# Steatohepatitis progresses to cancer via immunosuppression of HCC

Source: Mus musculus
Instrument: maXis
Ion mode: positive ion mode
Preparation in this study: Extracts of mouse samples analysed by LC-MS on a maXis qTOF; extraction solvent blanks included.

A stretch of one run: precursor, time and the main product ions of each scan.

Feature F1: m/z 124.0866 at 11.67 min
104.0990[5]; 124.0867[100]

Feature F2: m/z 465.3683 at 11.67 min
119.0865[3]; 121.1030[3]; 131.0865[3];
143.0476[3]; 147.0430[3]; 162.9034[3];
183.9169[4]; 185.0875[3]; 186.0175[4];
187.0269[5]; 191.1055[15]; 192.0932[4];
215.1739[3]; 220.1110[4]; 228.1465[4];
243.2068[3]; 251.1770[3]; 268.1702[4];
289.2641[3]; 404.1895[4]; 416.3889[4];
418.3698[3]; 420.0083[5]; 437.7767[4];
445.3807[3]; 463.3469[11]; 463.3908[3];
465.3718[100]

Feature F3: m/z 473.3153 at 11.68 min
143.9987[6]; 216.1405[11]; 220.1142[6];
228.1300[6]; 242.1518[6]; 244.0857[8];
249.0715[9]; 250.0654[6]; 256.1622[14];
257.1747[12]; 305.1298[24]; 332.7146[9];
342.6891[7]; 359.9448[6]; 361.1983[34];
362.1909[15]; 372.1926[9]; 415.2390[9];
416.2560[11]; 417.2543[25]; 418.2535[21];
428.3209[7]; 433.2554[7]; 442.2673[6];
443.2787[7]; 444.2723[9]; 471.3456[49];
473.3136[100]

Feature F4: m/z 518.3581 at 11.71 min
81.0691[4]; 96.0507[4]; 117.0249[5];
141.9852[5]; 146.0950[4]; 171.1058[4];
172.0772[4]; 173.0736[6]; 186.0938[6];
188.1020[4]; 201.1132[61]; 211.1127[4];
216.1376[100]; 217.1421[32]; 237.2031[5];
274.2359[5]; 302.2959[4]; 314.1171[5];
365.1768[6]; 369.0502[5]; 383.1773[11];
395.3352[4]; 429.3711[6]; 434.2747[4];
499.3641[5]; 515.3502[12]; 516.3970[4];
518.3554[27]

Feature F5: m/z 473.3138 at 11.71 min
83.0856[7]; 110.0607[6]; 119.0835[8];
127.0197[6]; 175.0919[6]; 184.0788[7];
188.1079[11]; 195.0803[6]; 216.1389[15];
228.1551[7]; 248.0920[7]; 258.1764[6];
271.1765[7]; 305.1185[7]; 305.1444[7];
326.8965[7]; 361.1969[15]; 400.3767[6];
417.2653[12]; 430.7591[6]; 452.4076[7];
458.2905[9]; 459.3049[8]; 462.2343[6];
470.3586[8]; 471.2987[13]; 471.3426[37];
473.3129[100]

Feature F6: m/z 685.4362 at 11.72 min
106.0626[4]; 117.0721[5]; 117.0896[5];
147.1236[5]; 210.0899[4]; 213.1636[5];
243.2224[4]; 299.2600[5]; 309.0875[4];
334.1805[4]; 412.1607[4]; 441.3427[4];
477.1635[4]; 548.5105[7]; 591.4714[5];
621.3840[4]; 621.5226[4]; 643.3145[13];
644.2754[7]; 647.3213[4]; 665.3568[5];
682.4166[5]; 682.5262[5]; 682.5708[6];
683.4921[4]; 683.5459[4]; 683.6663[5];
685.4301[100]

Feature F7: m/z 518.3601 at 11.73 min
81.0686[5]; 107.0827[5]; 159.1230[5];
172.0773[5]; 173.0821[8]; 189.0749[5];
201.1121[23]; 202.1080[5]; 216.1386[100];
217.1474[7]; 218.0504[7]; 243.1298[5];
293.9124[5]; 295.1703[4]; 296.1438[6];
315.1198[5]; 321.1097[5]; 383.1183[5];
383.1779[8]; 395.2383[5]; 417.2602[6];
436.2463[5]; 452.3918[5]; 515.3463[14];
515.4669[6]; 516.1373[6]; 516.3495[7];
518.3600[29]

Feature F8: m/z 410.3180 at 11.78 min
81.0677[13]; 83.0877[10]; 93.0624[10];
95.0880[20]; 96.0529[9]; 107.0860[7];
123.0433[7]; 147.1172[13]; 148.0500[7];
149.1294[14]; 150.0682[13]; 151.0749[97];
153.0881[9]; 163.1148[10]; 177.1565[7];
189.1666[14]; 191.1114[38]; 193.1317[9];
202.1113[8]; 203.1039[10]; 207.1149[8];
216.1935[10]; 222.0952[11]; 232.1414[8];
273.1950[9]; 393.3395[9]; 408.3499[13];
410.3161[100]

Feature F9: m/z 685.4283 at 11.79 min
106.0628[8]; 125.1339[3]; 150.1339[4];
179.1497[4]; 209.0490[4]; 214.1265[4];
233.1559[4]; 258.1529[5]; 270.0738[4];
317.2069[3]; 356.2649[4]; 363.2121[4];
366.2842[4]; 384.2886[3]; 409.3622[4];
436.2409[5]; 537.3315[4]; 545.4614[3];
548.4922[8]; 643.2829[5]; 665.4669[6];
666.5054[6]; 681.4226[5]; 682.5298[11];
683.4465[6]; 683.4759[11]; 683.5515[4];
685.4333[100]

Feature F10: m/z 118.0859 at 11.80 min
104.9347[10]; 118.0861[100]

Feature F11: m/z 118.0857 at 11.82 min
105.0856[5]; 118.0867[100]

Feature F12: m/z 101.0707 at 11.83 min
98.0048[5]; 101.0710[100]
